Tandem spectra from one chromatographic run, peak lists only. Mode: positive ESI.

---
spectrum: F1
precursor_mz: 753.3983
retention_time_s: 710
x: [685.438,686.437,362.930,710.393,687.441,158.964,709.383,226.950,711.373,667.663,326.015,430.911,358.965,401.939]
y: [10000,3645,3167,2808,2151,2131,1913,1653,1434,1375,1355,1355,1295,1295]

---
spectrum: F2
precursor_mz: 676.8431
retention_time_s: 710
x: [336.926,404.915,226.947,200.955,265.961,469.922,401.945,472.894,362.930,584.913,540.890,663.443,406.945,270.987]
y: [10000,5205,4692,4614,3462,3411,3025,3025,2974,2769,2205,2000,1923,1846]

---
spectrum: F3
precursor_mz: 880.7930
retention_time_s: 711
x: [217.104,430.913,226.951,608.878,540.889,537.916,469.934,498.913,812.828,611.872,336.939,401.934,227.966,218.923]
y: [10000,4651,4187,3257,2712,2583,2532,2404,1886,1809,1783,1757,1731,1705]

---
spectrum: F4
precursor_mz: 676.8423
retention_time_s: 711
x: [226.952,404.917,265.964,336.927,472.906,469.924,200.954,362.923,401.937,158.966,294.938,430.911,651.854,468.230]
y: [10000,8125,7568,6187,4585,3909,3691,3108,2646,2277,2216,2000,1969,1754]

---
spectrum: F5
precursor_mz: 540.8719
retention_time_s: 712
x: [200.953,226.950,129.985,158.965,539.305,265.962,132.984,282.280,242.922,201.951,433.286,283.281,239.959,268.967]
y: [10000,5107,2632,2181,1755,1676,1622,1516,1489,1462,1462,1437,1356,1304]

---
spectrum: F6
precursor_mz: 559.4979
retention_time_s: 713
x: [226.953,158.963,129.983,218.917,556.711,416.983,276.926,353.917,362.931,285.106,557.406,557.420,217.122,301.223]
y: [10000,6924,4879,3707,3024,2975,2927,2878,2732,2585,2536,2439,2341,2341]

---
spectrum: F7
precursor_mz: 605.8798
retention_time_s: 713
x: [200.951,265.960,226.952,129.988,158.965,249.108,311.937,362.926,174.939,266.979,201.953,294.935,197.981,123.042]
y: [10000,4810,4407,1902,1521,1521,1499,1365,1320,1298,1276,1276,1230,1163]

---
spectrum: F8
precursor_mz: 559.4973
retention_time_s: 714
x: [226.953,158.960,239.955,217.996,388.321,200.951,544.126,129.994,216.919,265.968,221.071,270.969,557.465,453.205]
y: [10000,6243,4683,4326,4188,4115,3972,3830,3830,3548,3335,3193,3193,3050]

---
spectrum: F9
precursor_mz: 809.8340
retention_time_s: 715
x: [150.126,226.950,362.927,135.101,430.912,333.947,242.925,336.924,469.920,158.959,401.938,566.898,404.911,200.954]
y: [10000,7803,4087,3328,3223,2854,2361,1992,1971,1909,1664,1602,1560,1458]

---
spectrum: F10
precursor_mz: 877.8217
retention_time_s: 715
x: [226.949,362.914,217.099,430.911,469.922,540.897,537.902,431.915,498.907,472.904,404.907,265.964,583.906,504.971]
y: [10000,5469,4204,3655,3516,3215,2610,2500,2390,2170,2061,1923,1923,1868]

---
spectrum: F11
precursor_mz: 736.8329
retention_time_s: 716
x: [226.948,430.912,294.937,362.921,242.923,158.963,498.897,702.856,209.076,732.989,634.878,488.830,537.894,583.876]
y: [10000,5010,4783,3838,1947,1853,1626,1305,1172,1153,1115,1039,1021,983]

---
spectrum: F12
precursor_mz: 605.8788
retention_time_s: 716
x: [200.950,226.947,265.961,129.985,197.974,362.920,267.967,233.080,363.168,502.887,238.960,158.981,215.984,330.111]
y: [10000,5820,4734,3464,2542,2356,2170,1616,1525,1478,1409,1385,1385,1362]

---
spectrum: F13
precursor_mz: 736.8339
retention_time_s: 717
x: [226.950,430.913,362.921,634.870,566.890,498.898,158.961,363.920,227.960,567.896,463.872,364.920,499.899,437.220]
y: [10000,8662,4424,3706,3303,2493,2242,2180,2025,2025,1869,1838,1838,1807]

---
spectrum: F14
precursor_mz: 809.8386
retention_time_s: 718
x: [150.127,226.949,430.914,362.925,294.935,540.965,472.903,336.921,265.959,401.932,540.883,498.903,174.942,249.154]
y: [10000,9585,5190,3704,3323,2942,2803,2629,2595,2561,2527,2491,2422,2354]

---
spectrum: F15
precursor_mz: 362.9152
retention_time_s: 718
x: [158.965,230.060,90.977,226.954,149.111,233.055,241.052,361.171,159.962,240.054,231.067,232.054,242.785,331.131]
y: [10000,3994,1466,1348,1206,1182,1111,1088,1064,1064,899,756,638,638]

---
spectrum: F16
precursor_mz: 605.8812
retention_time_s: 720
x: [226.950,200.951,265.962,336.930,158.964,197.973,301.218,129.987,374.933,227.963,469.311,325.135,294.934,333.946]
y: [10000,7485,5029,2920,2610,2610,2205,2019,1987,1832,1708,1615,1583,1553]

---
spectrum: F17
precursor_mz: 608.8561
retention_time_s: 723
x: [200.954,226.953,336.931,265.961,270.979,401.953,404.914,129.989,268.956,333.116,177.092,271.979,267.967,381.364]
y: [10000,9766,7905,5459,2448,1812,1741,1647,1624,1600,1576,1506,1482,1459]

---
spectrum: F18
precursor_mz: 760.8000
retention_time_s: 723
x: [226.951,216.925,352.898,420.889,430.919,431.918,502.876,227.955,158.964,418.874,434.903,347.133,676.890,354.898]
y: [10000,5327,5293,3464,3235,3235,3040,3005,2876,2059,2059,2026,2026,1993]

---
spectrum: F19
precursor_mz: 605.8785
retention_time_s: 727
x: [200.952,226.949,129.987,265.960,158.964,336.931,310.923,264.932,237.107,309.161,318.255,175.005,245.151,402.148]
y: [10000,5742,3293,3208,2362,1837,1808,1720,1661,1604,1575,1487,1487,1458]

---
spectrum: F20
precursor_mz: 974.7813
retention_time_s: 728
x: [430.916,498.902,226.952,566.891,362.927,634.876,702.873,838.848,703.870,499.897,770.838,363.954,489.915,836.101]
y: [10000,8584,8457,5098,3374,2299,2227,1868,1670,1580,1400,1382,1185,1185]

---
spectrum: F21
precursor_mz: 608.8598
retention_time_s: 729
x: [226.950,336.930,200.952,268.939,265.963,472.894,404.911,294.942,266.963,473.914,362.929,333.970,270.981,333.945]
y: [10000,8979,7031,4041,3342,3066,2593,2045,1920,1846,1696,1571,1547,1497]

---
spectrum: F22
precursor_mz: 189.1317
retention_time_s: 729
x: [134.096,149.120,160.108,128.960,91.053,174.119,175.119,131.967,132.084,131.086,173.110,162.168,172.108]
y: [10000,5000,2450,1899,1600,1600,1425,1324,1200,850,675,625,475]

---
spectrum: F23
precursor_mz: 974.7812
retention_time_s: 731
x: [430.979,566.979,226.985,634.978,498.972,362.983,227.992,702.972,158.990,567.981,294.984,431.983,448.147,838.971]
y: [10000,7891,6582,5249,4854,3557,2228,2056,1952,1572,1554,1278,1174,1140]

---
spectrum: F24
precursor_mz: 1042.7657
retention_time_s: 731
x: [566.966,430.975,226.984,498.976,362.984,634.965,770.968,702.977,704.958,906.967,160.002,420.963,567.992,364.004]
y: [10000,8809,8721,7739,6367,5684,3333,3274,2678,2202,1904,1637,1637,1608]

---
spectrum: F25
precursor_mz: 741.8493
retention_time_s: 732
x: [226.986,336.973,266.001,404.976,200.985,447.968,158.985,402.004,362.980,472.980,268.968,403.006,222.766,176.964]
y: [10000,4202,3557,3530,3169,2423,2217,2113,1985,1779,1753,1700,1521,1495]

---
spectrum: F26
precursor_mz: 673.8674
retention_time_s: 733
x: [200.969,265.987,226.975,430.957,158.984,336.963,294.970,129.998,363.950,404.951,198.003,135.061,443.975,393.359]
y: [10000,6357,6177,4907,2673,2512,2074,2028,2004,1613,1567,1428,1405,1383]

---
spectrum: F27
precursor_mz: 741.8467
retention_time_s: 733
x: [265.990,336.959,226.972,404.959,472.956,362.959,200.969,333.983,401.979,223.113,337.057,447.951,470.006,491.951]
y: [10000,7129,7070,4011,3889,2964,2871,2469,2377,2346,2037,1945,1945,1945]

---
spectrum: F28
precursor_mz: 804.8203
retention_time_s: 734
x: [226.952,430.908,498.900,362.929,634.869,294.937,566.878,702.860,702.915,770.852,666.813,352.882,462.871,774.797]
y: [10000,4739,3916,3462,2360,1836,1696,1451,1381,1206,1102,997,944,944]

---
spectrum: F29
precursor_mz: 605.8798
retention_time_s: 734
x: [200.953,226.952,265.964,336.920,158.962,294.943,129.985,141.187,430.922,497.309,301.205,352.968,201.960,172.123]
y: [10000,8008,5479,2629,2581,2137,2064,1720,1671,1597,1499,1499,1475,1450]

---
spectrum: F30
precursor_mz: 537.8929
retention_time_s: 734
x: [200.950,129.989,197.967,536.323,218.917,336.928,230.923,282.280,150.135,158.969,222.180,266.962,216.922,265.964]
y: [10000,3081,2688,2145,1903,1903,1692,1631,1571,1571,1541,1541,1510,1450]

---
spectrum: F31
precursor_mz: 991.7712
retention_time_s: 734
x: [226.950,362.927,583.882,540.897,242.930,719.860,216.922,651.867,718.844,810.888,498.902,634.870,227.960,797.929]
y: [10000,5449,3687,3289,2825,2559,2458,2458,2393,1927,1893,1893,1860,1794]

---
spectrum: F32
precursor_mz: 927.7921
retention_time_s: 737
x: [226.952,362.923,432.980,566.982,488.862,393.316,878.475,517.904,570.893,720.840,566.899,267.156,651.901,792.807]
y: [10000,3855,2188,2048,2014,1979,1945,1909,1909,1909,1875,1736,1736,1736]

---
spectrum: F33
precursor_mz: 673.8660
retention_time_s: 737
x: [226.949,200.952,265.961,336.927,333.944,129.989,404.870,379.917,451.253,375.937,342.284,337.938,158.967,266.961]
y: [10000,7231,4399,4399,2467,2234,2134,2100,2067,1967,1833,1733,1666,1666]

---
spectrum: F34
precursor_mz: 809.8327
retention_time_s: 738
x: [226.950,265.962,150.127,294.936,430.911,362.929,401.943,404.966,430.255,158.961,404.926,434.883,473.903,163.053]
y: [10000,5771,4290,3889,3550,3025,2098,1945,1914,1882,1882,1821,1759,1729]

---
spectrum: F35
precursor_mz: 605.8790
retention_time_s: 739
x: [200.951,226.950,265.963,333.951,129.987,276.933,158.962,169.046,469.338,603.398,242.930,265.006,173.070,227.961]
y: [10000,7476,5210,2123,2004,1792,1556,1510,1439,1439,1415,1368,1321,1250]

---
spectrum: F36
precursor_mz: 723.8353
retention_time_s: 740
x: [226.950,362.925,472.920,685.449,686.425,430.908,227.947,537.944,540.878,498.887,243.938,158.964,228.962,466.230]
y: [10000,4360,3875,2769,2734,2284,2214,2111,2076,1973,1903,1869,1869,1869]

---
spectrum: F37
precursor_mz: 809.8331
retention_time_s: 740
x: [226.952,362.929,265.960,200.951,336.921,541.884,158.963,404.911,472.902,430.914,469.924,431.924,151.131,401.939]
y: [10000,6201,6060,3826,3521,3379,3184,2822,2766,2654,2571,2542,2515,2151]

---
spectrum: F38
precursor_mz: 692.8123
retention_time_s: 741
x: [226.949,200.952,158.961,218.915,420.879,422.875,216.920,362.920,352.894,325.167,227.951,195.103,431.910,265.968]
y: [10000,3586,2300,2131,1962,1814,1750,1730,1709,1498,1414,1371,1202,1182]

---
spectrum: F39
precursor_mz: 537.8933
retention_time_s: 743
x: [200.949,265.957,129.986,226.949,158.961,536.283,367.915,497.261,299.311,535.329,338.897,492.550,284.986,379.918]
y: [10000,5181,4761,2036,1976,1826,1737,1707,1677,1677,1647,1527,1467,1407]

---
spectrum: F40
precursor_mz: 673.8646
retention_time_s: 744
x: [226.948,265.958,200.950,129.985,158.961,336.925,268.943,362.920,379.926,192.084,404.911,227.946,442.292,573.843]
y: [10000,9731,9072,3623,3323,3113,2905,2366,2006,1946,1886,1707,1647,1616]

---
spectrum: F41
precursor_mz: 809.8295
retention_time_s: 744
x: [226.944,472.898,336.925,150.127,430.906,265.956,402.938,227.951,362.928,540.915,635.875,423.114,158.963,627.552]
y: [10000,3486,3279,2959,2866,2339,2247,1949,1903,1881,1766,1422,1376,1331]

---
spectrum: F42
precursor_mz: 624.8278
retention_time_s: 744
x: [226.948,216.919,200.947,218.926,352.891,404.897,242.928,276.258,226.033,430.911,434.882,485.877,227.937,158.964]
y: [10000,6392,4771,2874,2048,2018,1743,1713,1560,1560,1530,1530,1467,1437]

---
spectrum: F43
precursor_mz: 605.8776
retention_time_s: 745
x: [226.951,200.950,158.965,265.964,336.924,260.888,378.886,129.985,242.924,233.145,573.733,119.986,362.911,603.398]
y: [10000,9775,8184,4014,2803,1975,1975,1879,1879,1720,1720,1688,1688,1688]

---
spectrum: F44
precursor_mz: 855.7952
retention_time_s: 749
x: [226.953,362.929,498.910,430.911,447.902,469.912,514.873,158.967,310.902,311.931,702.857,324.304,446.988,472.905]
y: [10000,7998,5288,4746,2305,2272,2272,2203,2169,2068,2068,2000,1932,1864]

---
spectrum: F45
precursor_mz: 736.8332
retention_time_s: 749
x: [226.951,294.936,430.912,566.888,158.966,362.931,265.963,498.900,367.148,242.928,431.917,243.021,296.938,437.118]
y: [10000,3540,2971,1957,1921,1904,1228,1174,1139,1032,1014,997,978,961]

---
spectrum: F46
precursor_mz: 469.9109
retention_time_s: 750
x: [129.985,200.952,258.141,243.838,334.966,158.963,177.088,251.154,174.949,350.155,197.972,230.924,269.068,198.990]
y: [10000,2979,2295,1986,1884,1747,1644,1644,1506,1506,1472,1438,1438,1404]

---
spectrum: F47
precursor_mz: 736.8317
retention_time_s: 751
x: [226.950,430.911,566.884,498.912,158.964,432.928,634.875,702.857,393.304,702.995,336.929,341.165,666.580,294.936]
y: [10000,8574,4404,2617,2357,2280,2177,2098,1995,1787,1736,1736,1710,1632]

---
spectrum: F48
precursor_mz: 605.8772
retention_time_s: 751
x: [226.951,200.952,265.961,336.925,197.974,129.986,266.002,345.198,107.965,158.962,232.065,132.984,541.356,294.942]
y: [10000,6802,4983,4006,2827,2189,2122,2054,1953,1953,1953,1818,1785,1750]

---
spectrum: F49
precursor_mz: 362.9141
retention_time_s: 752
x: [158.964,226.951,230.062,90.975,240.053,232.061,159.968,271.135,49.965,223.092,160.967,233.058,299.199,361.338]
y: [10000,6205,6205,4917,3498,2806,2146,2146,2046,1981,1783,1749,1717,1717]

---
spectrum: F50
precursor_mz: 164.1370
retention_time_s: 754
x: [135.104,134.096,149.120,148.113,120.082,93.071,150.120,121.088,136.109,117.065,107.071,147.100,118.067,94.068]
y: [10000,7109,2466,2421,2330,1907,1483,1301,1165,1028,968,953,832,681]

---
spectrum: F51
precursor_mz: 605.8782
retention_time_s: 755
x: [200.951,226.952,265.958,129.985,483.367,397.285,197.972,336.918,362.930,159.970,216.929,406.902,393.312,418.253]
y: [10000,5723,3799,2307,1635,1490,1394,1370,1346,1322,1298,1298,1250,1250]

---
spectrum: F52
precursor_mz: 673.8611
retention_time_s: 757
x: [265.961,226.950,336.923,200.951,362.922,401.936,404.903,158.963,266.950,469.936,430.918,566.897,239.963,90.980]
y: [10000,8770,4224,3167,3108,2463,2229,2200,2170,2112,1995,1936,1730,1671]

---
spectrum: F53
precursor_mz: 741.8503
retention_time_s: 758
x: [226.948,336.925,265.961,404.921,362.925,242.918,200.952,401.929,337.088,333.953,430.893,402.944,268.940,502.863]
y: [10000,7920,6680,5337,3826,3354,2954,2651,2617,2383,2383,2214,2181,2181]

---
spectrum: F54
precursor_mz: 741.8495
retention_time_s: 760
x: [226.951,265.962,200.949,158.965,336.927,227.950,401.930,498.903,362.915,270.974,566.902,346.337,364.951,472.911]
y: [10000,7036,5752,3845,3418,2362,2312,2236,2085,1658,1608,1533,1533,1508]

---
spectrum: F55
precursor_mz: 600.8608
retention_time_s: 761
x: [226.949,362.926,430.912,158.963,498.893,227.956,566.881,363.937,366.026,227.089,597.521,296.939,399.912,434.883]
y: [10000,4485,3662,2632,2568,1769,1473,1263,1200,1095,1053,1031,1031,1011]

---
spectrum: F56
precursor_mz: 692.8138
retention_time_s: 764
x: [226.950,216.921,158.965,690.153,472.896,336.923,270.997,193.085,406.913,541.008,430.905,286.913,211.091,294.933]
y: [10000,3503,2991,2534,2211,2048,1941,1752,1725,1698,1591,1564,1510,1510]

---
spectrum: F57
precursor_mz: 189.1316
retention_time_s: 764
x: [134.096,149.118,131.074,135.101,175.110,151.127,159.137,122.960,146.093,159.099,174.116,164.990,150.118,104.049]
y: [10000,6465,2012,1981,1920,1890,1890,1860,1799,1616,1586,1555,1525,1464]

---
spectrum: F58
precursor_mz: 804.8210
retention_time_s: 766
x: [226.950,362.927,430.909,158.966,634.878,702.870,566.885,556.864,498.905,394.308,394.882,747.503,447.928,242.924]
y: [10000,5444,3752,3025,2690,2573,2338,1670,1415,1376,1120,1100,1041,1022]

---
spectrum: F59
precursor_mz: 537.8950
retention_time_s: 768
x: [200.951,129.986,265.961,298.914,69.880,173.078,198.957,226.951,438.210,516.375,197.969,382.296,462.350,497.285]
y: [10000,5420,2864,1740,1586,1534,1509,1483,1355,1305,1202,1202,1202,1177]

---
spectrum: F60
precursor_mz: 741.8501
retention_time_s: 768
x: [265.963,226.949,336.923,404.907,200.953,158.968,472.915,430.913,294.943,381.293,160.971,379.909,469.931,129.995]
y: [10000,7676,7090,5293,4985,3962,3870,3499,2291,2167,2106,2043,2013,1981]

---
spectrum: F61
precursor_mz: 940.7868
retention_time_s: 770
x: [226.949,158.962,634.873,566.893,770.849,702.851,868.942,90.980,499.891,362.924,325.038,809.879,500.900,804.830]
y: [10000,6724,3181,3081,2983,2622,2229,2065,2032,2000,1968,1968,1902,1902]

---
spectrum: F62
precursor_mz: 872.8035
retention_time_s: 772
x: [226.960,430.930,362.938,158.967,566.918,838.891,498.933,634.897,175.129,195.069,472.946,770.879,576.526,666.869]
y: [10000,6533,3125,2386,2159,2102,1960,1903,1847,1648,1562,1534,1505,1505]

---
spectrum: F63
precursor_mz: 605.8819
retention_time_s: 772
x: [200.962,226.962,265.970,159.985,369.194,450.982,267.230,378.917,395.893,129.992,430.929,250.199,158.966,354.914]
y: [10000,5010,4832,1387,1320,1298,1276,1276,1276,1230,1230,1186,1141,1141]

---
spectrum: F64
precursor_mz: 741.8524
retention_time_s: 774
x: [226.986,362.982,336.975,200.982,242.960,266.005,404.979,262.152,337.069,430.975,402.003,403.024,334.002,130.010]
y: [10000,3896,3569,2671,2671,2479,2397,2017,1962,1935,1826,1771,1663,1608]

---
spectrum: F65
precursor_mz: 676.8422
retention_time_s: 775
x: [336.986,404.985,200.984,226.990,266.009,430.992,362.989,294.990,472.988,402.004,470.002,540.989,515.977,237.152]
y: [10000,8721,6162,5117,4590,4065,2788,2524,2328,2295,2295,2229,2131,2032]

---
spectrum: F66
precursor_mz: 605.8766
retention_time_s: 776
x: [200.973,130.004,226.976,265.991,336.970,266.998,250.181,407.297,435.280,344.997,603.471,158.982,239.986,354.952]
y: [10000,5234,4292,3679,2452,2358,1533,1510,1462,1439,1439,1392,1298,1273]

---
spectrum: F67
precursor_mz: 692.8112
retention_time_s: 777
x: [226.977,216.945,200.973,352.937,354.935,362.970,420.927,294.975,549.176,336.964,690.705,242.959,218.951,197.992]
y: [10000,3862,3362,3000,2834,2612,2361,2333,2167,2111,2000,1973,1805,1777]

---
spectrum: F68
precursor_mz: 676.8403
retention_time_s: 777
x: [226.960,336.944,472.924,404.934,265.974,200.965,362.947,405.947,447.925,337.943,401.954,430.931,201.967,243.958]
y: [10000,7310,5264,5146,4502,4299,3508,2808,2808,2749,2720,2222,1871,1842]

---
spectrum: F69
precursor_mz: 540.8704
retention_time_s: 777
x: [200.960,158.971,226.958,265.976,223.145,243.944,268.954,271.099,403.289,197.982,129.989,471.238,266.980,353.222]
y: [10000,3074,2341,2048,1415,1390,1366,1219,1146,1122,1049,1000,927,903]

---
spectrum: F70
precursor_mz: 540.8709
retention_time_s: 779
x: [200.954,158.963,226.958,129.991,135.005,197.971,265.959,310.922,173.077,367.217,341.168,243.946,272.999,493.201]
y: [10000,3801,2805,2322,2142,2142,1837,1632,1353,1301,1276,1224,1174,1148]

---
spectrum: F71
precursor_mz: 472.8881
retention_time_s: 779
x: [200.954,158.961,129.984,226.954,132.986,349.151,197.971,265.972,243.952,130.989,291.116,301.088,453.227,388.115]
y: [10000,8149,6230,6230,5137,4521,3425,3425,3289,3152,3013,3013,3013,2944]

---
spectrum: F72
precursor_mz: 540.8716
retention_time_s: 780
x: [200.952,226.955,129.989,243.939,158.964,108.951,336.936,135.004,160.970,266.982,174.951,227.905,265.038,538.591]
y: [10000,4871,3604,2910,2881,1959,1700,1643,1643,1643,1556,1556,1527,1527]

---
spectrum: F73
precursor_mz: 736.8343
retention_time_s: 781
x: [226.954,362.930,566.899,430.919,498.908,158.967,634.878,381.309,294.950,363.933,702.872,567.923,404.931,466.232]
y: [10000,8237,5542,4797,3567,3206,2739,2272,2145,1847,1550,1422,1359,1359]

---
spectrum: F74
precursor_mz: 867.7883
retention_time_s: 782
x: [226.955,158.967,760.844,294.944,420.898,430.924,469.931,333.079,791.562,472.908,515.892,557.053,490.876,181.085]
y: [10000,2306,1918,1771,1675,1626,1505,1456,1456,1432,1407,1407,1359,1335]

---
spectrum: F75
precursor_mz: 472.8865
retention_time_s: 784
x: [200.953,129.994,138.977,245.990,235.143,226.955,202.962,135.002,158.964,201.957,218.052,175.953,469.460,265.959]
y: [10000,3674,3674,3374,3132,2832,2771,2710,2529,2529,2229,2169,2108,2048]

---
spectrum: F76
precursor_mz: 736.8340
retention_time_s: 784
x: [226.953,430.915,362.928,566.898,158.963,702.871,634.887,498.910,227.957,294.944,292.796,558.856,242.924,499.907]
y: [10000,7666,4377,4202,4153,3611,3259,2683,2220,1885,1150,942,878,862]

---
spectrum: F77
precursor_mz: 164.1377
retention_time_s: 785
x: [135.105,134.098,120.083,149.122,148.114,136.108,108.090,93.070,122.092,146.078,91.054,106.065,121.091,134.144]
y: [10000,4399,1680,1331,1213,1085,735,723,700,618,607,595,595,572]

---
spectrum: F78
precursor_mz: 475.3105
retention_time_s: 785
x: [200.955,226.949,159.967,344.958,473.305,201.959,176.077,226.969,249.120,376.199,135.003,387.171,150.130,355.055]
y: [10000,8168,4380,3846,3550,3491,3432,3432,3373,3373,3018,2901,2839,2780]

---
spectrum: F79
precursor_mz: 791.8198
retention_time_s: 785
x: [226.953,362.929,430.922,770.894,158.965,540.896,745.948,566.253,567.926,498.904,227.966,488.884,368.186,566.903]
y: [10000,4465,3625,2654,2023,1870,1393,1202,1183,1145,1126,1126,1069,1069]

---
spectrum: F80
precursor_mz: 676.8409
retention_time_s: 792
x: [200.951,336.926,226.952,404.913,430.908,158.966,498.897,362.926,174.939,337.931,242.926,378.920,268.941,310.916]
y: [10000,6851,6841,2029,1570,1412,1199,1166,1155,1065,1009,908,897,852]

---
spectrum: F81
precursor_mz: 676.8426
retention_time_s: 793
x: [226.949,200.954,336.924,158.967,430.930,404.914,362.924,378.923,227.954,430.905,288.917,268.041,337.932,270.981]
y: [10000,9839,7925,2747,1837,1774,1598,1533,1517,1470,1373,1166,1118,1071]

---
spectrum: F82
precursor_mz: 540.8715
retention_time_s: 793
x: [200.952,158.964,226.951,288.917,272.941,266.967,242.925,355.862,330.921,441.289,372.891,334.908,372.803,378.920]
y: [10000,2795,2551,1479,1194,1113,977,977,950,869,855,841,814,814]

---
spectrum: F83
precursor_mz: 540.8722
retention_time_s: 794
x: [200.953,158.964,226.950,288.917,266.915,242.956,334.920,198.954,202.954,174.955,220.943,304.910,381.713,270.920]
y: [10000,2191,2107,1152,1053,1025,927,885,843,801,773,731,717,703]

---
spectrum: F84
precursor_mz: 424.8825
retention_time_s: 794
x: [220.933,286.918,423.369,226.958,90.975,376.181,246.915,288.921,238.956,273.033,335.160,185.006,227.085,158.973]
y: [10000,1703,1703,1672,1609,1577,1545,1545,1514,1483,1420,1356,1324,1294]

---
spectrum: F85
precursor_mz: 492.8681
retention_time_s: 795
x: [220.936,288.922,158.965,221.937,424.184,228.948,408.844,289.906,336.933,148.956,190.114,159.965,262.931,375.922]
y: [10000,5669,2930,2051,1736,1506,1422,1381,1381,1339,1339,1255,1234,1193]

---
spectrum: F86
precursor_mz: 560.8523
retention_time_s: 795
x: [288.921,220.933,158.963,278.906,289.918,350.893,200.952,262.935,310.194,90.975,274.947,221.936,470.111,122.926]
y: [10000,6099,1104,999,906,801,720,674,674,662,616,592,569,558]

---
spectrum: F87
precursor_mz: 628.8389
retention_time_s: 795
x: [288.922,226.948,220.936,158.963,362.939,418.873,424.899,292.916,414.890,356.908,330.920,354.906,430.918,289.970]
y: [10000,3696,2864,1616,1440,1440,1407,1360,1281,1232,1168,1152,1120,960]

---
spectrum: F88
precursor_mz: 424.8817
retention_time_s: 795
x: [220.933,261.966,288.922,221.938,238.949,289.902,140.918,232.939,289.146,153.959,246.942,345.878,189.020,242.928]
y: [10000,2800,2771,1971,1857,1686,1600,1571,1571,1543,1543,1486,1458,1400]

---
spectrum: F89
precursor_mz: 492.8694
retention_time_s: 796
x: [288.922,220.934,90.975,226.952,350.886,158.966,200.946,289.926,433.265,238.946,485.184,216.937,356.879,194.933]
y: [10000,7881,2410,2241,1735,1687,1591,1591,1542,1422,1398,1277,1277,1229]

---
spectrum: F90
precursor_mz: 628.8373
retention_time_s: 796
x: [288.921,356.906,158.963,289.918,220.937,418.875,272.950,239.910,468.790,424.896,278.894,447.876,342.931,366.855]
y: [10000,4302,2037,1925,1736,1528,1245,1113,1113,1075,1057,1057,1038,981]

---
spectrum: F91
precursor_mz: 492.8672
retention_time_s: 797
x: [220.934,288.921,174.933,283.214,384.387,200.948,226.952,292.928,332.929,416.869,306.220,350.883,275.900,304.919]
y: [10000,6294,1781,1512,1415,1390,1390,1390,1268,1268,1219,1219,1146,1146]

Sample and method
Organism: Acropora yongei
Acquired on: maXis
Preparation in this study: Coral tissue extracted in 70% methanol, amitriptyline standard added, methanol blanks on 96-well plates; UPLC C18 with maXis Q-TOF, positive ESI, data-dependent MS/MS.
Method: C18 UPLC, positive ESI, maXis Q-TOF
Extract: 70% methanol
Material: coral tissue extract
Dataset: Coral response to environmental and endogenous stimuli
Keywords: coral, bleaching, growth, ontogeny
